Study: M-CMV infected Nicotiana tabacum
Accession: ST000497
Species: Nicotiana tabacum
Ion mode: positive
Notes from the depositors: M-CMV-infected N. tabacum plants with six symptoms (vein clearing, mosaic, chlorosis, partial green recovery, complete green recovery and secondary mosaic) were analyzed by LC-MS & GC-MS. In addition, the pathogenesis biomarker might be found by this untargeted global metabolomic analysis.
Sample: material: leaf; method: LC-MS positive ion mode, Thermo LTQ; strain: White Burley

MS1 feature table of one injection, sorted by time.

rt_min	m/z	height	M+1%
1.68	213.0	3.0e4	-
1.68	119.1	2.4e4	-
1.68	340.2	2.1e4	-
1.68	320.2	1.9e4	-
1.68	457.0	1.6e4	-
1.68	459.1	1.6e4	-
1.68	484.2	1.5e4	31
1.68	458.0	1.1e4	-
1.68	156.1	1.1e4	-
1.68	270.2	1.8e4	-
1.68	263.0	1.8e4	-
1.68	275.2	1.3e4	-
1.69	366.1	5.4e4	-
1.69	367.2	2.2e4	31
1.69	160.2	1.8e4	-
1.69	230.2	1.3e4	-
1.69	297.2	1.1e4	-
1.70	328.2	2.3e4	-
1.70	395.3	1.9e4	31
1.70	307.2	1.4e4	-
1.70	100.0	1.4e4	-
1.70	374.2	1.4e4	-
1.70	326.2	2.8e4	28
1.70	284.1	1.2e4	-
1.71	168.1	4.9e4	-
1.72	177.1	1.8e4	-
1.72	574.3	1.7e4	23
1.73	807.7	1.3e4	35
1.73	358.2	2.5e4	-
1.73	538.3	1.9e4	-
1.74	243.2	3.6e4	-
1.74	485.5	2.1e4	37
1.74	404.4	2.0e4	43
1.74	443.4	1.6e4	41
1.74	365.6	1.3e4	-
1.74	406.6	1.3e4	-
1.74	400.3	1.2e4	-
1.75	383.3	2.6e4	22
1.76	392.1	3.0e4	-
1.76	281.2	2.3e4	-
1.76	359.4	1.3e4	-
1.76	361.4	1.1e4	-
1.76	352.2	1.1e4	-
1.76	299.2	1.1e4	-
1.77	209.2	5.4e4	-
1.77	275.2	2.2e4	-
1.77	262.1	1.6e4	-
1.77	286.2	1.6e4	-
1.78	114.1	2.2e4	-
1.78	128.2	1.6e4	-
1.78	298.2	1.6e4	-
1.78	306.2	1.2e4	-
1.78	193.2	1.1e4	-
1.79	790.7	3.6e4	-
1.79	403.7	6.2e4	-
1.79	184.1	3.6e4	-
1.79	318.2	2.7e4	-
1.79	286.4	1.8e4	-
1.79	406.3	1.2e4	-
1.80	85.0	1.8e4	-
1.80	236.2	1.4e4	-
1.81	304.1	5.8e4	-
1.81	280.1	4.4e4	-
1.81	522.4	2.6e4	32
1.81	447.3	1.3e4	-
1.81	491.9	1.1e4	-
1.81	310.1	1.1e4	-
1.82	242.1	6.2e4	-
1.82	461.1	6.0e4	-
1.82	237.0	3.7e4	-
1.82	190.2	2.5e4	-
1.82	307.2	2.1e4	-
1.82	319.2	1.8e4	-
1.82	463.2	1.4e4	-
1.82	645.5	1.9e4	34
1.82	229.2	1.7e4	-
1.82	335.3	1.5e4	-
1.82	457.5	1.4e4	44
1.83	821.7	1.1e4	67
1.84	200.1	2.3e4	-
1.84	144.1	2.0e4	-
1.84	177.1	1.9e4	-
1.84	465.5	1.6e4	-
1.84	250.3	1.4e4	-
1.84	464.3	1.3e4	-
1.85	219.1	2.6e4	-
1.85	374.3	2.4e4	-
1.85	249.1	1.5e4	-
1.85	375.3	1.3e4	-
1.86	322.4	3.2e4	31
1.86	745.5	1.4e4	-
1.86	253.1	1.3e4	-
1.87	364.1	2.7e4	-
1.87	178.1	1.6e4	-
1.87	246.1	1.6e4	-
1.87	260.2	1.2e4	-
1.87	324.2	1.1e4	-
1.87	369.2	1.1e4	-
1.87	290.2	1.1e4	-
1.88	302.3	4.5e4	-
1.88	244.0	4.0e4	-
1.88	485.5	3.4e4	-
1.88	298.2	2.1e4	-
1.88	248.1	1.3e4	-
1.88	522.5	1.1e4	55
1.88	257.2	1.5e4	-
1.88	521.4	1.4e4	-
1.88	382.3	1.2e4	-
1.88	258.2	1.2e4	-
1.89	195.3	5.9e4	-
1.89	452.1	4.5e4	42
1.89	303.4	4.1e4	-
1.89	247.0	3.8e4	-
1.89	451.1	2.8e4	-
1.89	305.2	2.1e4	-
1.89	744.1	2.0e4	-
1.89	447.2	1.5e4	45
1.89	446.3	1.4e4	-
1.89	463.5	1.4e4	-
1.89	361.3	1.3e4	-
1.89	488.4	1.2e4	-
1.89	113.1	1.2e4	-
1.89	95.6	5.2e4	-
1.89	343.3	4.5e4	-
1.89	251.2	3.4e4	-
1.89	194.2	2.2e4	-
1.89	342.5	2.0e4	-
1.89	341.3	1.9e4	-
1.89	301.2	1.4e4	-
1.89	245.0	1.3e4	-
1.89	450.1	1.2e4	-
1.89	376.4	1.1e4	-
1.90	339.1	4.7e4	-
1.90	338.0	3.4e4	-
1.90	336.2	2.0e4	-
1.90	400.5	1.5e4	-
1.91	462.2	2.1e4	-
1.91	337.4	1.9e4	-
1.91	556.2	1.7e4	-
1.91	427.0	1.4e4	-
1.91	338.3	1.3e4	-
1.91	311.2	1.2e4	-
1.91	240.0	1.1e4	-
1.92	239.1	3.6e4	-
1.92	120.1	2.9e4	-
1.92	445.1	2.3e4	-
1.92	353.2	2.3e4	35
1.92	443.3	2.1e4	-
1.92	250.1	2.1e4	-
1.92	248.7	1.7e4	-
1.92	329.5	1.7e4	-
1.92	352.4	1.6e4	-
1.92	550.1	1.5e4	-
1.92	430.5	1.1e4	-
1.92	235.3	3.6e4	-
1.92	297.1	2.7e4	-
1.92	238.3	1.8e4	-
1.92	413.4	1.6e4	-
1.92	430.1	1.2e4	-
1.93	391.3	5.7e4	39
1.93	225.2	3.3e4	-
1.93	286.9	3.1e4	-
1.93	100.1	2.4e4	-
1.93	374.3	1.6e4	-
1.93	449.3	1.3e4	-
1.93	227.1	1.3e4	-
1.93	316.2	1.2e4	-
1.93	383.6	1.2e4	-
1.94	219.2	6.1e4	-
1.94	246.2	3.0e4	-
1.94	220.4	2.4e4	-
1.94	237.2	1.9e4	-
1.94	298.2	1.7e4	-
1.94	513.3	1.2e4	-
1.95	194.1	2.9e4	-
1.95	221.1	2.8e4	-
1.95	659.6	1.5e4	-
1.95	512.2	1.3e4	-
1.95	294.2	1.1e4	-
1.96	242.4	1.9e4	-
1.96	153.9	1.7e4	-
1.96	222.1	1.5e4	-
1.96	282.2	1.5e4	-
1.96	512.0	1.4e4	-
1.96	324.1	2.1e4	-
1.97	206.1	3.1e4	-
1.97	319.4	2.3e4	-
1.97	274.2	1.5e4	-
1.97	395.1	1.5e4	-
1.97	290.2	1.3e4	-
1.97	361.3	1.3e4	-
1.98	257.1	2.0e4	-
1.99	284.2	2.8e4	33
1.99	627.6	3.8e4	-
1.99	190.1	1.7e4	-
1.99	322.8	1.2e4	-
1.99	360.3	1.1e4	-
2.00	486.5	1.9e4	27
2.00	276.2	1.3e4	-
2.00	462.3	1.3e4	-
